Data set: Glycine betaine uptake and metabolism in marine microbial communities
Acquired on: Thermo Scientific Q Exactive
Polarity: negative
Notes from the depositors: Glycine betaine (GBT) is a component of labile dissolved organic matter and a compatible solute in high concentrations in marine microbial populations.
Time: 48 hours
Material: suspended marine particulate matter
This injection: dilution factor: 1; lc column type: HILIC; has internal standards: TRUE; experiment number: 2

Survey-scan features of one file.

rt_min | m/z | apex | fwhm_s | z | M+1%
15.67 | 133.0511 | 4.6e5 | 5 | - | -
15.67 | 189.0778 | 4.4e5 | 5 | - | -
15.67 | 121.0397 | 4.4e5 | 9 | - | -
15.67 | 147.0668 | 4.4e5 | 5 | - | -
15.67 | 95.0240 | 4.2e5 | 9 | - | -
15.67 | 118.0401 | 4.2e5 | 11 | - | -
15.67 | 111.0554 | 3.9e5 | 11 | - | -
15.67 | 138.0664 | 3.8e5 | 8 | - | -
15.67 | 162.0666 | 3.8e5 | 9 | - | -
15.67 | 97.0397 | 3.6e5 | 13 | - | -
15.67 | 187.0621 | 3.5e5 | 8 | - | -
15.67 | 177.0776 | 3.2e5 | 15 | - | -
15.67 | 125.0347 | 3.2e5 | 10 | - | -
15.67 | 172.0624 | 3.0e5 | 9 | - | -
15.67 | 90.0086 | 3.0e5 | 10 | - | -
15.67 | 173.0827 | 2.6e5 | 16 | - | -
15.67 | 144.0559 | 2.6e5 | 12 | - | -
15.67 | 93.0083 | 2.5e5 | 9 | - | -
15.67 | 137.0348 | 2.3e5 | 20 | - | -
15.67 | 190.0730 | 2.1e5 | 9 | - | -
15.67 | 225.0894 | 2.0e5 | 13 | - | -
15.67 | 146.0717 | 1.9e5 | 11 | - | -
15.67 | 160.0508 | 1.9e5 | 9 | - | -
15.67 | 191.0571 | 1.6e5 | 8 | - | -
15.67 | 120.9714 | 1.6e5 | 22 | - | -
15.67 | 216.0891 | 1.5e5 | 8 | - | -
15.67 | 289.8975 | 1.3e5 | 14 | - | -
15.67 | 286.8889 | 1.3e5 | 15 | - | -
15.67 | 201.0778 | 1.3e5 | 9 | - | -
15.67 | 72.9920 | 1.2e5 | 8 | - | -
15.69 | 60.9567 | 3.5e5 | 40 | - | -
15.69 | 188.9389 | 2.3e5 | 11 | - | -
15.69 | 80.0106 | 2.3e5 | 16 | - | -
15.69 | 202.0732 | 2.2e5 | 10 | - | -
15.69 | 166.0537 | 1.8e5 | 53 | - | -
15.69 | 314.8817 | 1.1e5 | 7 | - | -
15.69 | 129.0548 | 8.8e4 | 13 | - | -
15.70 | 117.9277 | 1.5e5 | 11 | - | -
15.72 | 118.9410 | 1.7e5 | 36 | - | -
15.72 | 114.9351 | 1.5e5 | 12 | - | -
15.72 | 190.9184 | 1.3e5 | 8 | - | -
15.74 | 255.9011 | 1.2e5 | 8 | - | -
15.74 | 265.9107 | 9.4e4 | 7 | - | -
15.75 | 96.9687 | 4.2e5 | 19 | - | -
15.75 | 61.0099 | 2.3e5 | 43 | - | -
15.75 | 112.9846 | 1.5e5 | 14 | - | -
15.77 | 130.0402 | 5.8e5 | 5 | - | -
15.77 | 180.9576 | 5.0e5 | 286 | - | -
15.77 | 114.9352 | 1.8e5 | 26 | - | -
15.78 | 238.9488 | 2.3e5 | 73 | - | -
15.80 | 330.8723 | 1.3e5 | 7 | - | -
15.80 | 85.0284 | 1.2e5 | 9 | - | -
15.80 | 112.9982 | 1.1e5 | 20 | - | -
15.81 | 297.8861 | 1.9e5 | 15 | - | -
15.83 | 256.9114 | 2.7e5 | 15 | - | -
15.83 | 272.9246 | 1.5e5 | 14 | - | -
15.83 | 100.0395 | 1.3e5 | 20 | - | -
15.85 | 131.0354 | 5.0e5 | 4 | - | -
15.85 | 160.0510 | 2.0e5 | 8 | - | -
15.85 | 60.9749 | 1.6e5 | 8 | - | -
15.85 | 203.9284 | 1.5e5 | 10 | - | -
15.85 | 129.0913 | 1.4e5 | 18 | - | -
15.86 | 61.0170 | 4.8e5 | 11 | - | -
15.86 | 253.9030 | 2.0e5 | 31 | - | -
15.86 | 171.1385 | 1.5e5 | 61 | - | -
15.86 | 97.0397 | 1.3e5 | 7 | - | -
15.86 | 327.8640 | 1.2e5 | 24 | - | -
15.86 | 196.9354 | 1.2e5 | 7 | - | -
15.88 | 118.0080 | 1.8e5 | 9 | - | -
15.88 | 289.8977 | 1.5e5 | 10 | - | -
15.88 | 210.0592 | 1.3e5 | 5 | - | -
15.89 | 60.9792 | 4.6e5 | 11 | - | -
15.89 | 280.9059 | 3.6e5 | 69 | - | -
15.89 | 247.9122 | 2.3e5 | 30 | - | -
15.89 | 227.9936 | 2.3e5 | 52 | - | -
15.89 | 286.8890 | 1.8e5 | 8 | - | -
15.89 | 285.8781 | 1.4e5 | 5 | - | -
15.89 | 87.0188 | 9.8e4 | 7 | - | -
15.91 | 61.0035 | 3.8e5 | 10 | - | -
15.92 | 61.0047 | 2.4e5 | 18 | - | -
15.92 | 60.9781 | 2.2e5 | 14 | - | -
15.92 | 76.9902 | 1.8e5 | 39 | - | -
15.92 | 177.0777 | 1.7e5 | 11 | - | -
15.92 | 288.8873 | 1.4e5 | 21 | - | -
15.92 | 222.9299 | 9.7e4 | 10 | - | -
15.92 | 224.9069 | 7.8e4 | 8 | - | -
15.92 | 142.9622 | 7.0e4 | 9 | - | -
15.94 | 184.9376 | 1.6e5 | 8 | - | -
15.96 | 165.0187 | 3.3e5 | 13 | - | -
15.96 | 339.9047 | 1.7e5 | 17 | - | -
15.96 | 294.8776 | 1.7e5 | 27 | - | -
15.96 | 255.9012 | 1.7e5 | 15 | - | -
15.96 | 138.0188 | 1.2e5 | 10 | - | -
15.99 | 272.9246 | 1.7e5 | 39 | - | -
15.99 | 235.9046 | 1.6e5 | 35 | - | -
16.01 | 314.8817 | 1.4e5 | 26 | - | -
16.01 | 102.0550 | 1.1e5 | 25 | - | -
16.02 | 312.9023 | 1.8e5 | 45 | - | -
16.02 | 265.9105 | 1.5e5 | 5 | - | -
16.04 | 246.9301 | 3.8e5 | 110 | - | -
16.04 | 120.9714 | 1.3e5 | 14 | - | -
16.04 | 146.0239 | 9.2e4 | 10 | - | -
16.05 | 211.9175 | 1.4e5 | 28 | - | -
16.08 | 214.9336 | 1.9e5 | 55 | - | -
16.08 | 249.9704 | 1.4e5 | 34 | - | -
16.08 | 236.9147 | 1.4e5 | 18 | - | -
16.10 | 75.9935 | 1.6e5 | 44 | - | -
16.10 | 196.9355 | 1.0e5 | 10 | - | -
16.12 | 224.9071 | 1.4e5 | 7 | - | -
16.13 | 350.8684 | 1.7e5 | 20 | - | -
16.15 | 60.9743 | 1.4e5 | 10 | - | -
16.15 | 412.8496 | 1.1e5 | 18 | - | -
16.16 | 61.0275 | 2.6e5 | 8 | - | -
16.18 | 118.0401 | 3.5e5 | 24 | - | -
16.18 | 252.8926 | 1.2e5 | 9 | - | -
16.18 | 322.8626 | 1.1e5 | 11 | - | -
16.20 | 304.9208 | 1.3e5 | 26 | - | -
16.21 | 60.9670 | 3.3e5 | 17 | - | -
16.21 | 346.8778 | 2.2e5 | 53 | - | -
16.23 | 116.0245 | 1.7e5 | 8 | - | -
16.23 | 184.9375 | 1.5e5 | 10 | - | -
16.23 | 300.8945 | 1.3e5 | 6 | - | -
16.23 | 92.0495 | 1.0e5 | 19 | - | -
16.24 | 330.8721 | 1.4e5 | 7 | - | -
16.24 | 190.9184 | 1.2e5 | 27 | - | -
16.24 | 394.8517 | 1.2e5 | 19 | - | -
16.24 | 206.9522 | 1.0e5 | 14 | - | -
16.24 | 203.9286 | 1.0e5 | 5 | - | -
16.24 | 293.1764 | 1.0e5 | 9 | - | -
16.24 | 129.0912 | 8.8e4 | 6 | - | -
16.26 | 244.9038 | 3.3e5 | 14 | - | -
16.26 | 198.0783 | 1.9e5 | 15 | - | -
16.26 | 141.0005 | 1.6e5 | 9 | - | -
16.26 | 184.0623 | 1.1e5 | 8 | - | -
16.26 | 80.9156 | 1.0e5 | 12 | - | -
16.26 | 129.0548 | 8.7e4 | 8 | - | -
16.27 | 211.9176 | 2.1e5 | 34 | - | -
16.27 | 215.0741 | 1.8e5 | 49 | - | -
16.27 | 152.0458 | 1.2e5 | 9 | - | -
16.29 | 68.0131 | 6.2e5 | 16 | - | -
16.29 | 65.0134 | 5.6e5 | 8 | - | -
16.29 | 150.0665 | 4.3e5 | 22 | - | -
16.29 | 105.0448 | 4.0e5 | 16 | - | -
16.29 | 95.0240 | 3.2e5 | 5 | - | -
16.29 | 90.0087 | 2.6e5 | 19 | - | -
16.29 | 97.0397 | 1.9e5 | 12 | - | -
16.29 | 100.0393 | 1.1e5 | 16 | - | -
16.29 | 113.0345 | 9.9e4 | 8 | - | -
16.31 | 61.0043 | 2.3e5 | 15 | - | -
16.31 | 109.9410 | 1.3e5 | 14 | - | -
16.31 | 256.2366 | 1.1e5 | 21 | - | -
16.34 | 213.0738 | 1.6e5 | 21 | - | -
16.34 | 236.9149 | 1.2e5 | 7 | - | -
16.35 | 159.0669 | 3.6e5 | 26 | - | -
16.35 | 264.9000 | 1.6e5 | 6 | - | -
16.35 | 210.0784 | 1.3e5 | 13 | - | -
16.37 | 122.0350 | 5.5e5 | 6 | - | -
16.37 | 107.0240 | 5.4e5 | 8 | - | -
16.37 | 131.0355 | 5.3e5 | 5 | - | -
16.37 | 121.0510 | 4.8e5 | 6 | - | -
16.37 | 134.0351 | 4.5e5 | 14 | - | -
16.37 | 130.0402 | 4.1e5 | 5 | - | -
16.37 | 157.0513 | 4.0e5 | 15 | - | -
16.37 | 123.0554 | 3.9e5 | 14 | - | -
16.37 | 175.0620 | 3.7e5 | 15 | - | -
16.37 | 171.0669 | 3.6e5 | 6 | - | -
16.37 | 110.0349 | 3.6e5 | 9 | - | -
16.37 | 124.0507 | 3.4e5 | 14 | - | -
16.37 | 65.9973 | 3.2e5 | 11 | - | -
16.37 | 121.0398 | 3.0e5 | 5 | - | -
16.37 | 125.0347 | 2.7e5 | 6 | - | -
16.37 | 147.0668 | 2.5e5 | 5 | - | -
16.37 | 137.0348 | 2.2e5 | 8 | - | -
16.37 | 149.0461 | 2.1e5 | 23 | - | -
16.37 | 177.0776 | 2.0e5 | 36 | - | -
16.37 | 96.0557 | 1.9e5 | 11 | - | -
16.37 | 187.0620 | 1.8e5 | 13 | - | -
16.37 | 312.9021 | 1.8e5 | 14 | - | -
16.37 | 111.0190 | 1.7e5 | 14 | - | -
16.37 | 202.0733 | 1.7e5 | 13 | - | -
16.37 | 294.8779 | 1.6e5 | 10 | - | -
16.37 | 172.0624 | 1.6e5 | 4 | - | -
16.37 | 96.0080 | 1.4e5 | 25 | - | -
16.38 | 112.9846 | 1.6e5 | 25 | - | -
16.38 | 112.9982 | 1.3e5 | 22 | - | -
16.38 | 100.0030 | 8.7e4 | 6 | - | -
16.40 | 120.0557 | 6.2e5 | 7 | - | -
16.40 | 189.0778 | 2.8e5 | 12 | - | -
16.40 | 60.9784 | 2.7e5 | 20 | - | -
16.40 | 61.0055 | 2.2e5 | 12 | - | -
16.40 | 288.8871 | 1.3e5 | 8 | - | -
16.40 | 134.0716 | 1.3e5 | 11 | - | -
16.41 | 227.9960 | 2.0e5 | 27 | - | -
16.41 | 105.9349 | 1.8e5 | 67 | - | -
16.41 | 103.9979 | 1.4e5 | 40 | - | -
16.41 | 118.9409 | 1.3e5 | 7 | - | -
16.46 | 330.8718 | 1.7e5 | 7 | - | -
16.48 | 61.0170 | 5.0e5 | 14 | - | -
16.48 | 60.9669 | 3.7e5 | 8 | - | -
16.48 | 210.0593 | 1.6e5 | 24 | - | -
